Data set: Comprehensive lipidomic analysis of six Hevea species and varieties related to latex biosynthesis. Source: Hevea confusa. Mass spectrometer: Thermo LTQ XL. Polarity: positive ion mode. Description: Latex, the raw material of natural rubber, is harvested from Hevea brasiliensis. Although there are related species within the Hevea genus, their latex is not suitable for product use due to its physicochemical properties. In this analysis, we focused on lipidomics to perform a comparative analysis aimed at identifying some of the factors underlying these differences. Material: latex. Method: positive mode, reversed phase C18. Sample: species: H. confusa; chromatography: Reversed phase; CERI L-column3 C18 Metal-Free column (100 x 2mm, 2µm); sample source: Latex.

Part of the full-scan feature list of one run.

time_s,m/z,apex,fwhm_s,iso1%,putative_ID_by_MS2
1480,617.5,1.6e4,12,-,
1480,705.6,1.6e4,32,-,
1480,549.4,1.4e4,16,-,
1480,205.1,1.4e4,28,-,
1480,203.1,1.3e4,16,-,
1480,261.2,1.2e4,12,-,
1484,718.6,4.8e5,16,54,
1484,838.7,4.8e4,16,63,
1484,866.7,3.7e4,16,63,
1484,938.9,2.8e4,16,67,
1488,1062.9,4.0e4,16,80,
1488,1017.8,2.6e4,16,87,
1488,1034.9,2.1e4,16,-,
1492,810.7,6.4e4,20,60,
1492,782.7,5.4e4,20,-,
1492,765.6,3.4e4,16,55,
1492,882.7,3.3e4,16,-,
1492,623.6,2.9e4,16,-,
1492,910.8,1.7e4,24,62,
1492,1036.8,1.7e4,16,76,
1500,732.6,4.4e4,24,49,
1500,886.8,4.2e4,20,55,
1500,914.8,3.0e4,16,77,
1500,704.6,2.6e4,20,-,
1500,427.3,2.3e4,12,-,
1500,1052.8,2.3e4,20,62,
1500,1030.8,2.2e4,16,72,
1500,1129.3,1.8e4,12,-,
1500,990.8,1.7e4,16,-,
1500,836.7,1.2e4,20,-,
1504,758.7,3.4e4,16,49,
1504,1133.0,2.6e4,12,76,
1504,809.7,1.4e4,36,-,
1508,1078.8,4.9e4,16,61,
1508,1083.8,2.0e4,16,55,
1512,933.7,4.8e4,16,72,
1512,468.8,3.9e4,24,-,
1512,408.8,1.5e4,28,-,
1512,807.2,1.5e4,129,-,
1516,1233.9,2.2e4,20,89,
1520,1008.8,9.4e5,16,68,
1520,980.8,4.3e5,16,65,
1520,985.7,2.2e5,16,66,
1520,1001.7,1.7e5,16,70,
1520,966.7,8.0e4,16,24,
1520,888.8,5.6e4,12,70,
1520,655.5,4.9e4,12,-,
1520,291.2,4.6e4,20,-,
1520,994.8,4.0e4,24,45,
1520,1228.9,2.9e4,20,85,
1520,1066.8,2.6e4,12,-,
1520,355.1,1.2e4,68,-,
1524,963.7,1.1e6,12,97,
1524,666.6,4.0e5,20,43,C44H76NO3+
1524,694.6,3.6e5,20,50,
1524,649.6,2.1e5,16,46,
1524,389.3,1.5e5,20,28,
1524,429.3,8.7e4,20,24,
1524,443.4,5.2e4,28,28,
1524,457.4,5.1e4,16,-,
1524,893.7,4.7e4,16,59,
1524,687.5,4.2e4,28,45,
1524,916.8,4.0e4,16,-,
1524,237.2,2.6e4,16,-,
1524,680.6,2.5e4,24,-,
1524,836.7,1.9e4,20,-,
1524,579.5,1.7e4,24,-,
1528,692.6,4.0e5,16,45,C46H78NO3+
1528,720.6,3.8e5,16,55,
1528,675.6,1.8e5,16,50,
1528,415.3,1.0e5,16,-,
1528,866.7,8.1e4,16,62,
1528,671.5,7.0e4,28,51,
1528,894.8,6.9e4,16,54,
1528,455.4,5.6e4,16,31,
1528,697.6,5.5e4,16,50,
1528,205.2,5.4e4,16,13,
1528,469.4,4.3e4,16,-,
1528,713.5,3.7e4,16,-,
1528,483.4,3.0e4,16,-,
1528,796.7,2.9e4,20,58,
1528,205.1,2.8e4,16,24,
1528,593.5,2.7e4,16,-,
1528,706.6,2.4e4,16,39,
1528,567.5,2.3e4,16,-,
1528,247.2,2.3e4,16,-,
1528,219.1,2.1e4,24,-,
1528,411.3,1.9e4,16,-,
1528,551.4,1.6e4,20,-,
1528,892.7,1.5e4,24,-,
1528,263.2,1.3e4,16,-,
1532,977.7,3.4e5,16,67,
1532,1022.8,1.3e5,24,67,
1532,999.7,3.7e4,16,65,
1532,824.7,3.4e4,16,71,
1532,1203.3,2.3e4,16,119,
1532,1016.7,2.1e4,32,-,
1532,219.2,2.0e4,20,-,
1532,822.7,1.2e4,24,-,
1536,905.7,4.7e4,16,69,
1536,950.8,3.8e4,16,-,
1536,910.7,1.5e4,36,-,
1536,923.8,1.3e4,20,-,
1540,883.3,1.5e4,322,-,
1544,935.7,4.3e5,16,69,
1544,981.8,1.9e5,16,35,
1544,952.8,1.4e5,16,62,
1544,838.7,1.2e5,16,52,
1544,810.7,9.1e4,12,55,
1544,957.7,6.9e4,12,61,
1544,973.7,5.3e4,12,59,
1544,793.7,4.4e4,16,44,
1544,1080.9,2.6e4,16,58,
1544,836.7,2.6e4,16,68,
1544,651.6,2.2e4,16,45,
1548,991.8,4.6e4,16,67,
1548,403.3,2.0e4,24,-,
1548,842.7,1.8e4,16,-,
1548,863.7,1.8e4,16,77,
1548,734.6,1.5e4,16,-,
1548,1036.8,1.4e4,28,83,
1552,1130.9,3.5e4,16,-,
1552,786.7,3.3e4,16,-,
1552,1102.9,2.1e4,16,-,
1552,868.7,2.1e4,24,56,
1552,1085.9,2.1e4,16,-,
1552,1231.0,1.8e4,24,-,
1552,819.7,1.7e4,20,-,
1552,1235.9,1.5e4,28,76,
1552,870.8,1.3e4,16,-,
1557,949.7,6.8e4,16,67,
1561,766.6,3.2e5,20,62,
1561,894.8,1.8e5,16,60,
1561,749.6,1.2e5,20,74,
1561,922.8,1.2e5,20,63,
1561,771.6,6.8e4,16,59,
1561,787.6,4.2e4,20,66,
1561,597.5,2.2e4,28,-,
1561,900.7,1.7e4,20,-,
1561,341.3,1.4e4,16,-,
1565,680.6,8.4e4,20,47,
1565,708.6,6.1e4,32,-,
1565,663.6,3.9e4,20,41,
1565,881.7,2.5e4,20,54,
1565,1278.3,2.2e4,16,85,
1565,1083.9,1.6e4,20,-,
1565,1104.9,1.3e4,16,-,
1569,907.7,3.9e5,16,59,
1569,952.8,2.5e5,16,66,
1569,924.8,1.3e5,16,59,
1569,683.6,1.1e5,12,-,
1569,929.7,6.6e4,16,46,
1569,945.7,4.4e4,16,-,
1569,627.5,1.9e4,12,-,
1569,1267.4,1.4e4,36,-,
1573,694.6,8.6e5,16,53,C46H80NO3+
1573,994.9,2.9e4,16,-,
1573,247.2,2.3e4,24,-,
1573,966.9,1.5e4,32,-,
1577,722.6,1.6e6,19,51,
1577,413.3,5.6e5,24,21,C24H45O3S+
1577,700.6,5.1e5,15,43,
1577,457.4,3.8e5,20,32,
1577,705.6,1.9e5,24,38,
1577,685.6,1.2e5,28,7,
1577,911.7,8.1e4,15,55,
1577,219.1,6.5e4,15,-,
1577,721.6,6.0e4,24,-,
1577,956.8,3.5e4,20,-,
1577,567.5,3.4e4,15,31,
1577,807.7,3.2e4,15,-,
1577,527.4,3.2e4,11,-,
1577,824.7,3.0e4,20,-,
1577,540.4,2.6e4,11,-,
1577,285.3,2.0e4,24,-,
1577,853.7,1.9e4,15,-,
1577,273.3,1.4e4,15,-,
1577,327.3,1.3e4,28,-,
1577,201.1,1.2e4,15,-,
1577,273.2,1.2e4,24,-,
1581,417.3,6.7e5,15,28,C27H45O3+
1581,678.6,5.7e5,15,23,
1581,699.6,2.9e5,20,51,
1581,937.7,2.9e5,15,57,
1581,485.4,2.8e5,15,32,
1581,471.4,2.4e5,15,35,
1581,715.5,1.9e5,20,53,
1581,729.7,1.8e5,24,24,
1581,265.3,1.6e5,15,15,
1581,205.2,1.3e5,15,-,
1581,595.5,1.2e5,15,49,
1581,982.8,1.1e5,19,64,
1581,203.1,7.4e4,20,-,
1581,621.5,7.0e4,15,46,
1581,411.3,5.8e4,15,-,
1581,431.3,5.4e4,24,34,
1581,205.1,5.0e4,20,-,
1581,541.5,5.0e4,15,47,
1581,539.4,4.5e4,15,-,
1581,581.5,4.5e4,28,-,
1581,607.5,4.3e4,15,-,
1581,513.4,3.9e4,15,-,
1581,257.2,3.6e4,15,-,
1581,554.5,3.5e4,15,-,
1581,393.3,3.2e4,15,-,
1581,844.7,3.1e4,15,-,
1581,593.5,3.1e4,15,-,
1581,714.6,2.8e4,24,46,
1581,751.6,2.8e4,19,-,
1581,720.6,2.8e4,24,-,
1581,443.4,2.8e4,20,-,
1581,959.7,2.8e4,15,-,
1581,975.7,2.7e4,15,-,
1581,921.8,2.5e4,15,-,
1581,499.4,2.3e4,15,-,
1581,780.7,2.2e4,24,-,
1581,1129.9,2.1e4,40,-,
1581,686.6,1.9e4,19,-,
1581,1010.4,1.6e4,197,-,
1581,311.2,1.5e4,15,-,
1581,1106.7,1.3e4,31,-,
1584,683.6,1.2e6,19,-,
1584,685.6,1.0e5,24,8,
1588,866.7,6.1e4,24,72,
1588,821.7,3.4e4,16,-,
1588,1353.4,2.1e4,16,-,
1592,897.8,6.2e5,16,36,
1592,924.8,5.4e5,16,-,
1592,599.5,1.4e5,16,49,
1592,901.7,1.3e5,16,60,
1592,870.8,1.2e5,20,55,
1592,917.7,1.0e5,16,51,
1592,880.8,2.9e4,23,-,
1592,951.8,2.6e4,20,-,
1592,1341.4,1.9e4,12,-,
1592,891.7,1.4e4,16,-,
1596,736.7,2.2e5,20,53,
1596,708.6,2.2e5,20,48,
1596,431.4,1.7e5,16,30,
1596,838.7,1.2e5,24,64,
1596,691.6,1.2e5,16,44,
1596,713.6,2.0e4,16,-,
1600,883.7,6.9e4,16,-,
1600,677.6,5.2e4,24,-,
1600,929.8,2.6e4,12,-,
1600,948.7,2.0e4,16,-,
1604,909.8,3.6e5,16,62,C58H101O7+
1604,954.8,2.4e5,20,61,
1604,931.7,4.7e4,16,-,
1604,947.7,3.7e4,16,69,
1604,1110.9,3.6e4,16,71,
1604,1171.0,1.6e4,16,111,
1608,1022.9,3.4e4,28,70,
1608,894.8,2.4e4,28,-,
1608,1199.0,1.6e4,16,103,
1612,922.8,4.9e4,16,77,
1612,950.8,4.1e4,16,-,
1612,1416.4,2.1e4,16,80,
1612,731.7,1.6e4,48,-,
1612,820.7,1.2e4,24,-,
1616,939.8,1.6e5,16,61,
1616,984.8,7.7e4,20,67,
1616,880.8,3.7e4,16,-,
1616,976.8,3.6e4,24,-,
1616,846.8,3.4e4,16,60,
1616,965.8,1.3e4,32,-,
1620,872.8,4.9e5,16,66,
1620,599.5,9.9e4,20,40,
1620,575.5,7.6e4,16,30,
1620,877.7,4.4e4,12,66,
1620,852.7,4.2e4,28,-,
1620,893.7,3.9e4,16,-,
1620,855.7,2.4e4,16,-,
1620,205.1,1.5e4,16,-,
1620,782.7,1.4e4,32,-,
1624,899.8,5.9e5,16,60,
1624,723.6,5.6e5,16,26,
1624,926.8,4.6e5,20,69,
1624,751.7,3.8e5,16,29,
1624,705.6,3.5e5,16,49,
1624,445.4,1.7e5,16,33,
1624,485.4,1.1e5,16,33,
1624,601.5,1.0e5,20,42,
1624,903.7,8.8e4,20,67,
1624,727.6,8.6e4,16,-,
1624,513.4,8.6e4,16,40,
1624,499.4,7.3e4,16,41,
1624,919.7,6.4e4,16,55,
1624,293.3,5.2e4,16,18,
1624,743.6,4.8e4,16,62,
1624,205.2,4.0e4,16,-,
1624,881.8,3.3e4,24,85,
1624,835.7,3.0e4,24,46,
1624,778.7,3.0e4,16,-,
1624,581.5,2.9e4,16,-,
1624,623.5,2.8e4,24,-,
1624,649.6,2.5e4,16,-,
1624,892.8,2.3e4,24,82,
1624,459.4,2.3e4,28,42,
1624,569.5,1.9e4,16,-,
1624,219.1,1.3e4,24,-,
1624,635.5,1.2e4,16,-,
1628,700.6,7.1e4,104,-,
1628,885.8,5.9e4,12,53,
1628,834.7,3.1e4,16,-,
1628,849.7,2.6e4,20,-,
1628,1499.4,2.4e4,16,95,
1628,953.8,2.2e4,20,-,
1632,911.8,1.9e5,20,65,
1632,956.8,1.1e5,20,71,
1632,895.8,9.2e4,12,-,
1632,1489.5,2.4e4,12,130,
1632,933.8,2.3e4,24,-,
1632,663.5,1.7e4,116,-,
1632,1337.0,1.6e4,16,-,
1632,1180.1,1.1e4,24,-,
1636,866.7,2.9e5,20,64,
1636,894.8,1.3e5,20,29,
1636,764.7,3.8e4,16,65,
1636,796.7,2.8e4,20,64,
1636,814.8,1.5e4,12,-,
1636,1367.4,1.1e4,16,-,
1640,1051.0,3.4e4,16,64,
1640,822.8,2.1e4,20,52,
1640,732.7,1.4e4,20,-,
1640,1091.0,1.4e4,36,-,
1640,716.2,1.2e4,68,-,
1644,900.8,3.4e5,12,-,
1644,928.8,1.7e5,36,-,
1644,950.8,1.2e5,20,68,
1644,978.9,7.2e4,28,77,
1644,848.8,3.3e4,20,45,
1644,1563.5,2.7e4,12,92,
1644,1022.9,2.1e4,28,-,
1644,1575.4,1.9e4,16,-,
1644,1572.4,1.5e4,20,146,
1644,1567.5,1.4e4,24,-,
1648,874.8,2.5e5,16,66,
1648,902.8,2.5e5,20,33,
1648,880.8,3.7e4,16,-,
1648,397.4,3.2e4,20,-,
1648,602.5,2.8e4,16,-,
1648,1440.4,2.3e4,12,69,
1648,879.7,2.0e4,20,-,
1648,1562.5,1.3e4,16,-,
1648,863.8,1.3e4,20,-,
1648,967.8,1.2e4,28,-,
1652,929.8,3.4e5,16,-,
1652,603.5,8.8e4,16,46,
1652,905.8,7.0e4,16,72,
1652,921.7,5.5e4,28,64,
1652,599.5,5.1e4,16,42,
1652,883.8,4.5e4,16,53,
1652,810.8,2.9e4,28,47,
1652,986.9,2.3e4,16,74,
1652,1092.9,1.3e4,24,-,
1652,998.8,1.2e4,32,-,
1656,900.8,5.9e5,12,-,
1656,895.8,4.8e4,20,-,
1656,778.7,4.7e4,24,-,
1656,733.6,2.6e4,20,-,
1656,931.8,2.5e4,20,-,
1656,1339.1,2.5e4,12,-,
1656,920.8,2.3e4,20,-,
1656,1207.1,1.7e4,28,115,
1660,913.8,9.2e4,16,73,
1660,684.6,7.6e4,104,-,
1660,958.8,6.4e4,16,61,
1660,1003.3,2.2e4,184,-,
1660,1513.5,1.9e4,16,142,
1660,999.8,1.6e4,16,-,
1664,895.8,4.2e5,16,34,
1664,922.8,2.9e5,16,69,
1664,877.8,3.7e4,24,61,
1664,1489.1,1.5e4,24,-,
1668,894.8,4.4e5,12,-,
1668,978.9,1.1e5,16,74,
1668,850.8,5.1e4,20,48,
1668,824.8,4.3e4,20,60,
1668,577.5,2.1e4,16,-,
1668,551.5,1.6e4,44,52,
1668,355.1,1.2e4,264,-,
1672,902.8,5.4e5,16,60,TG 54:3; C57H104O6 [M+NH4]+
1672,930.8,2.3e5,16,65,TG 56:3; C59H108O6 [M+NH4]+
1672,876.8,9.2e4,16,58,TG 52:2; C55H102O6 [M+NH4]+
1672,908.8,3.3e4,24,72,
1672,907.8,3.0e4,24,-,
1672,605.5,2.5e4,24,51,
1672,1589.5,2.3e4,24,-,
1672,916.8,2.3e4,20,-,
1672,1587.5,2.1e4,16,-,
1672,1341.1,2.1e4,28,-,
1672,923.7,2.1e4,16,-,
1672,842.8,1.4e4,16,-,
1672,1343.1,1.2e4,20,-,
1676,1159.0,2.4e4,16,-,
1676,1235.1,1.9e4,28,-,
1676,936.8,1.9e4,16,71,
1676,838.8,1.6e4,28,62,
1676,1307.1,1.2e4,20,53,
